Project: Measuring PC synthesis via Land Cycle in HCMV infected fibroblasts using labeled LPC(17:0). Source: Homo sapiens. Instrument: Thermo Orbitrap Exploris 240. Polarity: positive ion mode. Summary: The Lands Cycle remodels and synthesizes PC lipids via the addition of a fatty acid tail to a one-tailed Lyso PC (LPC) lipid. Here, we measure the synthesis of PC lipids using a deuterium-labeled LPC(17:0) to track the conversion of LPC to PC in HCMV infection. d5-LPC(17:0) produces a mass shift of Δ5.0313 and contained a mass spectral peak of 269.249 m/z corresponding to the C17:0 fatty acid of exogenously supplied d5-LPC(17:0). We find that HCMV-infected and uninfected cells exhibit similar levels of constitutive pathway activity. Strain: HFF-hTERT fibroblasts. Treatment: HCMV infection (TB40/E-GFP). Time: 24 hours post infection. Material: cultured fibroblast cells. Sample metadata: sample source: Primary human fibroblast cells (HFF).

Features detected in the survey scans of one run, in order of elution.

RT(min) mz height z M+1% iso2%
6.01 1197.6832 7.1e5 1 70 26
6.01 599.3458 2.9e5 2 57 -
6.01 1201.6995 2.2e5 1 83 46
6.01 350.3418 1.9e5 - - -
6.01 1219.7132 1.5e5 1 83 -
6.01 596.3376 1.2e5 2 64 -
6.01 1259.6553 1.2e5 1 76 -
6.01 1164.7114 1.0e5 2 124 -
6.01 580.4336 1.0e5 - - -
6.01 1186.6909 1.0e5 2 181 -
6.01 700.5722 9.6e4 - - -
6.01 623.3352 9.0e4 - - -
6.01 760.6096 8.3e4 - - -
6.01 682.5614 7.6e4 - - -
6.01 1254.8416 7.0e4 - - -
6.01 992.7399 6.2e4 - - -
6.02 1191.6646 2.5e5 1 63 -
6.02 1019.7713 1.5e5 1 76 -
6.02 610.3366 1.5e5 2 49 -
6.02 1170.7510 1.4e5 1 88 -
6.02 607.3281 1.2e5 2 80 -
6.02 773.5520 1.1e5 - - -
6.02 518.9029 7.4e4 - - -
6.02 844.6056 6.7e4 - - -
6.02 764.5437 6.6e4 - - -
6.02 510.8913 6.5e4 - - -
6.02 862.6234 6.2e4 - - -
6.03 540.4258 4.4e5 1 34 -
6.03 647.5121 1.6e5 1 50 -
6.03 751.5678 1.4e5 - - -
6.03 752.5164 1.1e5 - - -
6.03 792.5737 1.1e5 1 45 -
6.04 853.7087 2.9e5 1 43 22
6.04 760.5492 2.5e5 - - -
6.04 319.2631 1.5e5 - - -
6.04 717.4917 1.4e5 - - -
6.04 429.0886 1.1e5 - - -
6.05 606.4494 4.0e5 1 31 -
6.05 884.5433 3.1e5 1 60 -
6.05 996.6463 1.5e5 1 73 -
6.05 1018.6274 1.1e5 1 50 -
6.05 393.3343 7.7e4 - - -
6.05 590.4331 7.2e4 - - -
6.06 409.3289 4.7e5 1 21 -
6.06 369.3362 2.4e5 1 24 -
6.06 387.3471 2.0e5 - - -
6.06 967.6323 1.6e5 1 70 -
6.06 962.6768 1.4e5 1 61 -
6.06 911.4805 7.2e4 - - -
6.07 488.3763 1.8e5 - - -
6.07 383.2835 1.7e5 - - -
6.07 329.2428 1.4e5 - - -
6.07 391.2136 1.4e5 - - -
6.07 268.2635 1.2e5 - - -
6.07 323.2255 1.2e5 - - -
6.07 837.5472 8.8e4 - - -
6.07 212.2008 7.4e4 - - -
6.07 382.1708 6.8e4 - - -
6.07 731.6409 6.5e4 - - -
6.07 465.3553 6.3e4 - - -
6.08 303.3046 7.1e5 1 21 -
6.08 425.4465 3.3e5 1 32 -
6.08 975.7451 2.0e5 1 50 -
6.08 697.6578 2.0e5 1 71 -
6.08 889.4992 1.7e5 1 62 -
6.08 429.3727 1.6e5 - - -
6.08 750.5996 1.5e5 1 57 -
6.08 296.2948 1.5e5 - - -
6.08 743.4832 1.2e5 1 38 -
6.08 621.6293 1.2e5 - - -
6.08 607.4967 9.8e4 - - -
6.08 841.4989 9.7e4 - - -
6.08 527.1881 8.8e4 - - -
6.08 758.5696 8.8e4 - - -
6.08 593.5979 8.5e4 - - -
6.08 411.4309 8.3e4 - - -
6.08 278.2455 7.3e4 - - -
6.08 697.4660 6.8e4 - - -
6.08 576.4173 6.5e4 - - -
6.08 738.5291 6.4e4 - - -
6.08 254.2841 6.4e4 - - -
6.09 911.7503 2.7e5 1 48 -
6.09 397.4151 2.2e5 1 36 -
6.09 878.7806 1.6e5 1 67 -
6.09 282.2790 1.4e5 - - -
6.09 1157.7416 1.4e5 - - -
6.09 459.2006 1.3e5 - - -
6.09 523.2992 1.2e5 1 43 -
6.09 708.4894 1.2e5 1 46 -
6.09 405.2999 1.1e5 - - -
6.09 762.5282 1.1e5 1 43 -
6.09 376.2975 1.1e5 - - -
6.09 240.2322 1.0e5 - - -
6.09 254.2478 9.1e4 - - -
6.09 341.2360 8.9e4 - - -
6.09 226.2166 7.0e4 - - -
6.10 673.5278 3.1e5 1 42 -
6.10 836.5433 1.5e5 - - -
6.11 650.4754 4.1e5 1 39 -
6.11 734.5330 1.7e5 1 46 -
6.11 846.6197 6.5e4 - - -
6.12 489.3130 2.8e5 - - -
6.12 749.5522 2.3e5 - - -
6.12 772.5486 2.2e5 - - -
6.12 425.3390 2.1e5 - - -
6.12 579.4023 2.0e5 - - -
6.12 385.3467 1.5e5 - - -
6.12 799.5670 1.4e5 - - -
6.12 752.5883 1.1e5 1 45 -
6.12 756.5158 8.8e4 - - -
6.12 761.5521 8.6e4 - - -
6.12 531.4617 8.1e4 - - -
6.12 367.3356 7.1e4 - - -
6.12 630.4789 6.7e4 - - -
6.13 931.7192 3.1e5 1 79 22
6.13 817.5476 1.6e5 - - -
6.13 541.4460 1.6e5 1 39 -
6.13 886.5568 1.2e5 1 46 -
6.13 632.4650 1.2e5 - - -
6.13 367.3765 1.0e5 - - -
6.13 970.7953 9.8e4 - - -
6.13 901.6406 7.2e4 - - -
6.13 471.2140 6.8e4 - - -
6.14 600.5197 6.7e5 1 37 9
6.14 425.3624 2.9e5 1 32 -
6.14 1167.7352 1.9e5 1 60 23
6.14 1022.6615 1.6e5 1 61 -
6.15 719.5697 4.1e5 1 37 10
6.15 585.4836 1.8e5 1 28 -
6.15 1265.7339 1.2e5 1 65 -
6.15 1243.7530 1.1e5 1 75 -
6.15 490.3162 1.1e5 - - -
6.15 1189.7182 1.1e5 1 68 -
6.15 1044.6435 9.5e4 - - -
6.15 640.5513 8.8e4 - - -
6.15 631.4154 8.6e4 - - -
6.15 362.3055 8.4e4 - - -
6.15 580.4053 7.3e4 - - -
6.15 790.5937 6.9e4 1 69 -
6.16 775.5679 3.3e5 - - -
6.16 812.5423 2.9e5 1 51 -
6.16 764.5445 2.2e5 1 53 -
6.16 562.5670 1.6e5 1 54 -
6.16 350.3417 1.6e5 - - -
6.16 969.7927 1.0e5 - - -
6.16 741.5517 9.2e4 - - -
6.16 839.4807 8.3e4 1 58 -
6.16 598.9580 7.8e4 - - -
6.16 399.2637 7.0e4 - - -
6.17 769.4990 3.1e5 1 53 -
6.17 817.4985 2.0e5 1 46 -
6.17 661.5282 1.9e5 1 39 -
6.17 355.0699 1.7e5 - - -
6.17 508.4724 1.5e5 1 40 -
6.17 747.5137 1.3e5 1 44 -
6.17 791.4810 1.0e5 1 68 -
6.17 834.5931 7.9e4 1 57 -
6.17 1027.8339 7.8e4 - - -
6.17 548.4652 7.1e4 - - -
6.18 691.5384 9.4e4 1 46 -
6.18 311.2582 6.7e4 - - -
6.19 371.1013 2.9e5 1 21 13
6.20 887.6932 3.0e5 1 59 19
6.22 708.5623 1.3e5 1 41 -
6.22 1010.6627 8.9e4 1 71 -
6.22 1032.6452 7.2e4 - - -
6.23 1244.7843 3.4e5 1 68 37
6.23 1293.7474 1.3e5 1 73 -
6.23 934.6398 1.2e5 1 79 28
6.23 1275.7377 1.1e5 1 59 -
6.23 862.5593 9.0e4 1 70 -
6.23 576.9450 6.6e4 2 72 -
6.23 633.3561 6.4e4 2 70 -
6.24 750.5646 3.9e5 1 47 -
6.25 599.4281 8.3e4 1 37 -
6.25 1384.8319 6.2e4 1 81 -
6.26 676.4915 5.6e5 1 41 -
6.26 865.4969 4.1e5 1 46 -
6.26 821.5327 3.9e5 1 52 -
6.26 814.5591 2.0e5 - - -
6.26 826.5438 1.8e5 1 44 -
6.26 385.2739 1.8e5 1 35 -
6.26 850.2512 1.6e5 1 58 49
6.26 679.5986 1.4e5 1 45 -
6.26 933.4837 1.1e5 1 42 -
6.26 922.6532 8.1e4 1 60 -
6.26 573.4907 7.7e4 - - -
6.26 859.4791 6.9e4 1 55 -
6.26 853.4816 6.8e4 1 52 -
6.27 520.4360 8.6e5 1 36 -
6.27 774.5645 6.9e5 - - -
6.27 441.2976 4.0e5 - - -
6.27 843.6669 3.0e5 1 53 16
6.27 341.2686 2.4e5 - - -
6.27 549.4877 2.2e5 1 39 -
6.27 506.4203 2.2e5 - - -
6.27 831.4992 1.9e5 1 49 21
6.27 226.2529 1.9e5 - - -
6.27 425.4102 1.1e5 - - -
6.27 736.5491 9.6e4 1 50 -
6.28 809.5181 9.6e4 1 43 -
6.29 1040.6728 6.2e5 1 60 19
6.29 717.5542 4.3e5 1 43 -
6.29 664.4914 4.3e5 1 37 10
6.29 790.5599 4.2e5 1 45 -
6.29 1062.6547 3.3e5 1 57 24
6.29 795.5150 2.8e5 1 51 -
6.29 721.5858 1.2e5 1 47 -
6.29 724.5487 7.3e4 - - -
6.29 813.5604 6.9e4 - - -
6.30 1181.7512 5.6e5 1 68 30
6.30 804.6110 4.3e5 1 49 -
6.30 1203.7332 3.8e5 1 55 22
6.30 268.2998 1.1e5 - - -
6.30 815.5628 9.1e4 - - -
6.30 337.2738 7.3e4 - - -
6.30 1225.7149 6.9e4 1 97 -
6.31 800.5799 5.1e5 1 51 -
6.31 721.6454 3.8e5 1 52 -
6.31 722.5330 2.3e5 - - -
6.31 803.5224 1.9e5 1 50 -
6.31 664.5345 1.5e5 1 33 -
6.31 566.4544 1.3e5 1 37 -
6.31 566.4181 1.2e5 1 36 -
6.31 773.5292 1.2e5 1 54 -
6.31 745.4999 7.8e4 1 41 -
6.31 687.5434 7.5e4 - - -
6.31 716.2296 6.7e4 - - -
6.32 442.3014 1.1e5 - - -
6.32 778.5589 1.0e5 - - -
6.33 879.4973 2.3e5 1 51 -
6.33 783.5144 1.4e5 1 40 -
6.33 846.5323 1.2e5 - - -
6.33 425.3391 1.1e5 1 39 -
6.33 399.3471 1.0e5 - - -
6.33 508.3689 9.1e4 - - -
6.33 867.5106 8.9e4 - - -
6.33 492.4264 7.3e4 - - -
6.34 857.5151 6.3e5 1 56 -
6.34 840.5715 3.7e5 1 42 -
6.34 421.3300 8.6e4 - - -
6.34 719.5072 7.5e4 - - -
6.34 1230.7765 7.1e4 - - -
6.34 1047.8024 7.0e4 - - -
6.34 823.5422 6.8e4 - - -
6.35 575.5034 5.3e5 1 44 -
6.35 905.5154 2.4e5 1 47 -
6.35 864.5765 1.6e5 1 62 -
6.35 524.4052 8.9e4 - - -
6.35 936.6538 6.2e4 - - -
6.36 852.5596 7.7e5 1 49 16
6.36 835.5332 3.5e5 1 56 -
6.36 900.5597 3.2e5 1 55 -
6.36 799.6407 2.3e5 1 50 25
6.36 845.5260 2.1e5 - - -
6.36 1251.7550 1.4e5 1 59 44
6.36 623.5038 1.3e5 1 43 -
6.36 927.4982 8.5e4 - - -
6.36 507.4237 7.0e4 - - -
6.37 881.5149 7.7e5 1 50 -
6.37 599.5034 4.9e5 1 40 -
6.37 399.1779 4.9e5 - - -
6.37 859.5325 3.9e5 1 49 -
6.37 903.4970 2.6e5 1 40 -
6.37 536.2197 1.6e5 - - -
6.37 592.4702 1.4e5 1 43 -
6.37 582.2076 1.3e5 1 58 -
6.37 786.5644 1.0e5 1 55 -
6.37 705.5543 9.7e4 - - -
6.37 869.5300 9.1e4 - - -
6.37 850.6188 8.8e4 1 57 43
6.37 588.5097 8.5e4 - - -
6.37 660.4940 7.5e4 - - -
6.37 636.4958 7.4e4 - - -
6.37 759.4959 7.1e4 - - -
6.38 502.4103 8.9e5 1 30 -
6.38 690.5069 7.4e5 1 41 -
6.38 1090.6678 4.0e5 1 56 24
6.38 1072.6569 3.1e5 1 63 28
6.38 507.3655 2.9e5 - - -
6.38 1041.7044 2.3e5 1 64 37
6.38 1114.6461 2.1e5 1 48 -
6.38 489.2247 2.0e5 - - -
6.38 572.4885 1.8e5 - - -
6.38 1006.6668 1.7e5 1 75 -
6.38 1125.7979 1.5e5 - - -
6.38 788.5795 1.1e5 - - -
6.38 252.2685 1.1e5 - - -
6.38 761.5884 1.1e5 - - -
6.38 1104.6180 1.0e5 1 43 -
6.38 1068.6851 9.2e4 1 62 -
6.38 544.4571 7.9e4 - - -
6.38 960.6536 7.5e4 - - -
6.38 1176.6177 7.5e4 - - -
6.38 1182.6340 7.2e4 - - -
6.38 1071.6593 6.6e4 - - -
6.38 1207.7637 6.4e4 - - -
6.38 520.5087 6.3e4 - - -
6.39 749.5288 3.0e5 1 55 -
6.39 608.4651 2.3e5 1 40 -
6.39 1108.6299 1.7e5 1 50 -
6.39 765.5126 1.6e5 1 35 -
6.39 1062.6321 1.1e5 1 92 -
6.39 1089.6705 1.1e5 - - -
6.39 731.5223 9.7e4 1 62 -
6.40 771.5143 6.0e5 1 49 -
6.40 766.5597 4.4e5 1 42 -
6.40 313.2738 1.9e5 - - -
6.40 793.4969 1.8e5 - - -
6.40 1184.7714 6.7e4 - - -
6.41 395.3497 2.6e5 1 20 -
6.41 816.5749 2.0e5 1 62 -
6.41 373.3677 1.6e5 - - -
6.41 1003.7766 7.8e4 1 76 -
6.42 953.5127 8.8e4 - - -
6.42 649.5196 8.8e4 - - -
6.42 764.5452 6.4e4 - - -
6.44 926.5751 5.0e5 1 50 -
6.44 748.5490 4.5e5 - - -
6.44 878.6196 2.5e5 1 60 -
6.44 900.6016 1.6e5 1 57 -
6.44 425.3392 1.0e5 - - -
6.44 212.2373 8.1e4 - - -
6.44 563.5034 7.6e4 - - -
6.44 636.4599 6.8e4 - - -
6.44 708.4875 6.4e4 - - -
6.45 755.6154 1.5e5 1 47 -
6.45 534.4516 1.2e5 1 38 -
6.45 495.3831 7.5e4 - - -
6.46 929.5128 6.5e5 1 63 -
6.46 734.4968 3.3e5 - - -
6.46 634.4806 2.7e5 1 38 -
6.46 997.5006 1.5e5 1 46 -
6.46 986.6695 1.5e5 1 78 -
6.46 923.4962 1.2e5 1 69 -
6.46 991.4832 9.9e4 - - -
6.46 626.2341 9.6e4 - - -
6.46 455.3132 6.6e4 - - -
6.47 700.4889 7.0e5 1 44 -
6.47 738.5648 1.8e5 1 38 -
6.47 768.4762 1.4e5 - - -
6.47 933.5321 1.1e5 - - -
6.48 433.3312 1.5e5 1 42 -
6.48 399.3834 1.1e5 - - -
6.49 959.7505 2.0e5 1 60 -
6.49 421.3653 1.8e5 1 31 -
6.49 822.5639 1.1e5 - - -
6.49 736.5497 1.0e5 - - -
6.49 863.5192 8.5e4 - - -
6.50 819.5124 6.6e5 1 54 -
6.50 876.6682 2.8e5 1 43 -
6.50 437.3599 2.6e5 1 32 -
6.50 758.5406 1.9e5 1 47 -
6.50 415.3783 1.4e5 - - -
6.50 735.4998 1.4e5 - - -
6.50 397.3677 1.3e5 - - -
6.50 708.5545 1.3e5 - - -
6.50 806.5552 1.1e5 1 66 -
6.50 876.6329 9.3e4 - - -
6.50 785.5132 8.8e4 - - -
6.50 700.2538 8.2e4 - - -
6.51 871.5310 1.9e5 1 59 -
6.51 467.4934 1.8e5 - - -
6.51 791.5291 1.5e5 - - -
6.51 640.5874 1.5e5 - - -
6.51 887.4995 1.5e5 1 61 -
6.51 813.4971 1.4e5 1 58 -
6.51 881.4827 1.3e5 - - -
6.51 724.4893 8.0e4 - - -
6.51 744.5535 7.8e4 - - -
6.51 727.5556 7.2e4 - - -
6.51 769.4778 7.2e4 - - -
6.52 1026.6932 6.4e5 1 59 21
6.52 756.4790 2.0e5 - - -
6.52 866.5745 2.0e5 1 47 -
6.52 828.5601 1.4e5 1 50 -
6.52 551.5030 1.3e5 - - -
6.52 833.5144 1.2e5 - - -
6.52 955.5281 1.0e5 - - -
6.52 388.3551 8.3e4 - - -
6.52 812.5398 6.8e4 - - -
6.52 429.1178 6.5e4 - - -
6.52 782.5692 6.5e4 - - -
6.53 801.5526 5.9e5 1 46 16
6.53 1048.6749 4.6e5 1 65 24
6.53 928.5898 4.6e5 1 60 22
6.53 885.6462 3.8e5 1 50 15
6.53 699.5410 2.6e5 1 36 -
6.53 589.5189 1.2e5 - - -
6.53 827.6637 6.5e4 - - -
6.54 662.4760 3.7e5 1 43 -
6.54 824.5797 2.3e5 - - -
6.54 590.5980 1.3e5 - - -
6.54 849.5490 7.3e4 - - -
6.54 830.6250 6.8e4 - - -
6.54 912.5685 6.7e4 - - -
6.54 349.3466 6.5e4 - - -
6.55 844.6133 1.6e5 - - -
6.55 786.6003 1.4e5 - - -
6.55 934.5502 1.4e5 - - -
